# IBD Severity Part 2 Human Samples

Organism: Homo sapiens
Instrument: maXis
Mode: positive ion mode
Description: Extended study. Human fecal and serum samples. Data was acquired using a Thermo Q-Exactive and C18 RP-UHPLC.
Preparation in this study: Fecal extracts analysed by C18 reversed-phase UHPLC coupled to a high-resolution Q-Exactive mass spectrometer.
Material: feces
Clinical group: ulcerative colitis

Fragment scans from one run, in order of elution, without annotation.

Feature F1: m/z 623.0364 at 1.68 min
289.9421,5
331.9535,6
351.9593,10
371.9687,5
393.9727,16
413.9775,9
415.9746,13
455.9890,15
457.9807,6
475.9920,16
477.9893,38
478.9925,5
540.0045,91
541.0120,10
558.0157,26
623.0316,100

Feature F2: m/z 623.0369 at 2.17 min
290.9278,4
331.9571,6
351.9614,6
353.9541,4
393.9697,17
413.9781,10
415.9716,10
455.9890,16
475.9937,17
477.9893,27
478.9938,4
540.0055,81
541.0098,9
558.0163,28
602.0198,4
623.0306,100

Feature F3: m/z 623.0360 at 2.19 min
331.9514,7
353.9538,5
393.9708,15
413.9767,11
415.9736,11
455.9852,14
457.9865,4
475.9924,18
477.9911,33
478.9911,4
540.0047,91
541.0087,12
558.0171,27
623.0328,100

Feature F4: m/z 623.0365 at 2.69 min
331.9512,7
393.9685,9
413.9758,7
415.9713,9
455.9890,15
457.9880,4
475.9924,15
477.9888,27
540.0066,92
541.0072,9
558.0176,25
623.0304,100

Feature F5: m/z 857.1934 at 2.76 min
201.1260,40
202.1306,6
218.1532,100
219.1549,14
220.1483,3
236.1643,90
237.1671,17

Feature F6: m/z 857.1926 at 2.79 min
107.0482,3
133.0635,3
201.1266,56
202.1265,4
218.1527,100
219.1559,18
220.1654,3
236.1639,84
237.1652,8
238.1640,4
239.0943,3

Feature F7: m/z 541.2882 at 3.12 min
72.0831,5
84.0800,5
110.0726,9
136.0884,9
167.0788,6
181.1115,12
192.0759,10
199.1466,8
209.1004,22
209.1351,9
212.1007,5
230.1531,10
233.0661,6
237.1269,5
238.1146,16
265.1087,6
279.1717,10
295.1664,5
303.1111,5
350.0684,6
353.0569,5
437.1674,6
453.1989,5
497.2252,53
498.2328,17
523.2742,46
524.2743,5
538.2282,13
541.2830,100

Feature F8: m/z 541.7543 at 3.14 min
104.0509,11
132.0973,12
203.1394,20
229.1557,9
236.1105,15
238.1180,12
247.1151,9
281.7891,8
282.1387,10
297.1358,9
313.1810,10
315.1648,12
330.1191,8
359.1795,9
377.1905,11
397.2101,11
432.1797,13
440.6904,9
444.8395,9
476.1931,12
481.2631,12
493.9795,8
497.2292,100
498.2188,10
499.2268,15
523.2734,16
539.1856,9

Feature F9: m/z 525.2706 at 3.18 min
84.0427,4
152.1065,4
170.0658,5
178.0860,12
195.1127,7
196.1022,9
206.0842,6
210.0783,7
220.1061,16
222.1211,5
223.1065,25
265.1300,4
266.1113,8
303.1438,7
306.1457,32
307.1351,10
321.1512,7
334.1387,5
335.1216,6
342.2073,7
349.1472,34
350.1525,8
353.1334,5
377.1438,14
386.1355,4
394.1766,7
397.1593,5
402.2057,11
412.1833,64
462.2324,7
463.2318,4
467.2174,5
483.2442,6
522.2659,17
523.2624,13
525.2631,100

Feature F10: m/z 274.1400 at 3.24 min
72.0814,63
91.0539,100
108.0770,47
116.0326,49
116.0709,53
194.9321,52
211.0304,68
228.9847,70
250.1184,55
272.1332,59

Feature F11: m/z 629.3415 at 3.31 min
116.0725,5
187.1061,4
217.0871,4
388.0865,4
420.5029,4
509.1584,5
585.2776,16
611.3237,19
612.3297,6
622.0356,6
627.2834,6
629.3367,100

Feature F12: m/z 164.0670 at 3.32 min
84.9586,18
104.0481,18
110.0378,25
115.0519,23
117.0423,40
122.0360,22
123.0443,100
125.0163,19
129.0417,19
130.0515,45
133.0542,16
134.0586,15
152.0624,19
